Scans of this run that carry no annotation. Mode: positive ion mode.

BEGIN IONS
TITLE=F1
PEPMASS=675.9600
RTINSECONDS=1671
227.2004 100
228.2038 66
229.2057 12
233.1742 4
303.3046 10
309.2025 2
311.1890 2
321.3143 10
338.3418 16
339.3444 6
405.2234 4
463.2643 6
521.3087 6
522.3124 2
579.3506 5
637.3909 5
673.3212 3
674.3346 4
END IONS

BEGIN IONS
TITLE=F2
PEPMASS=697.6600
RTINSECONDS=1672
227.2003 100
309.2032 9
311.2943 5
313.1997 4
331.2097 4
360.3230 35
361.3269 11
389.2500 9
393.2986 8
413.2665 8
447.2931 11
505.3338 8
521.3131 3
563.3747 8
564.3801 4
621.4181 6
679.4619 5
695.4211 86
END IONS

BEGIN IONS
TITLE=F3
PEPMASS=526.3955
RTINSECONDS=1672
57.0707 2
59.0500 2
71.0863 2
81.0705 1
85.1018 1
87.0446 1
89.0603 12
95.0859 1
109.1014 1
113.0600 1
133.0860 4
227.2004 100
228.2038 18
229.2063 1
394.2984 3
445.3138 2
END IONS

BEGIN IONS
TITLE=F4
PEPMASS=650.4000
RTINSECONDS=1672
309.2029 3
310.2062 3
329.1715 2
648.4325 2
650.3949 100
END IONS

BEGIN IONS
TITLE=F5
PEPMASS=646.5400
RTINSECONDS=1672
197.0786 1
309.2032 100
310.2065 20
311.2093 2
360.3236 2
463.2668 1
521.3107 1
END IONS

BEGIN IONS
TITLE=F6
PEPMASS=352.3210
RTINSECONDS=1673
57.0707 52
67.0550 49
69.0706 41
71.0863 42
81.0705 93
83.0862 40
85.1018 22
89.0603 38
93.0704 19
95.0861 100
97.1017 28
107.0858 17
109.1015 62
121.1013 21
123.1170 24
135.1169 20
293.1779 18
311.1889 48
END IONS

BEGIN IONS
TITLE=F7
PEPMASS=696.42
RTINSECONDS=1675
360.3232 7
361.3271 1
389.2507 3
447.2916 3
463.2657 1
505.3350 3
521.3056 1
563.3800 2
579.3489 1
621.4193 2
679.4608 2
693.4187 5
694.4214 100
696.4213 22
END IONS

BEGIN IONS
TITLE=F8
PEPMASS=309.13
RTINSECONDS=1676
95.0862 2
100.9915 2
128.9863 2
146.9966 4
149.0233 100
150.0266 12
161.0961 2
165.0069 4
173.0121 3
177.0544 14
178.0577 2
191.0224 7
197.0784 5
209.0332 3
237.0288 3
250.1780 3
293.1772 3
309.1306 33
END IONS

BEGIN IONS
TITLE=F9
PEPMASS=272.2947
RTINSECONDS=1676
57.0707 65
58.0659 11
62.0608 58
69.0706 15
71.0863 55
81.0705 13
83.0861 11
84.9603 16
85.1018 34
95.0861 18
109.1015 11
165.0072 8
183.0778 24
227.2004 22
231.0537 9
233.0687 8
270.3150 11
272.2945 100
END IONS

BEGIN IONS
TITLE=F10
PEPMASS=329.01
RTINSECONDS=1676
95.0861 2
98.9846 100
171.0054 2
174.9921 11
176.9894 4
217.0471 14
218.0508 1
257.1416 1
268.2630 3
275.1526 3
285.1733 4
295.1927 2
303.1834 4
311.1892 3
313.2042 12
326.3781 2
327.1889 1
327.3812 2
END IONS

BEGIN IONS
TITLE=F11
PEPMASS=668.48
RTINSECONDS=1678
217.0472 10
255.2319 8
283.2630 16
309.2032 17
311.2939 21
313.2024 11
329.1721 100
330.1755 23
331.2148 10
339.2187 8
383.2051 9
389.2504 17
447.2923 20
448.2953 6
505.3346 17
521.3086 6
563.3778 14
621.4189 14
END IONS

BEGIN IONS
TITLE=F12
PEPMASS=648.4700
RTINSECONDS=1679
197.0793 1
308.9853 1
309.2031 100
310.1746 2
310.2067 27
311.2082 4
373.0229 1
543.1366 1
END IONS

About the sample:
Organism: Theonella swinhoei
Instrument: Q Exactive
Preparation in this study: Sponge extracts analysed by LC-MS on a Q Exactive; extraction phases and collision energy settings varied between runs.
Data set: Theonella swinhoei (white chemotype)
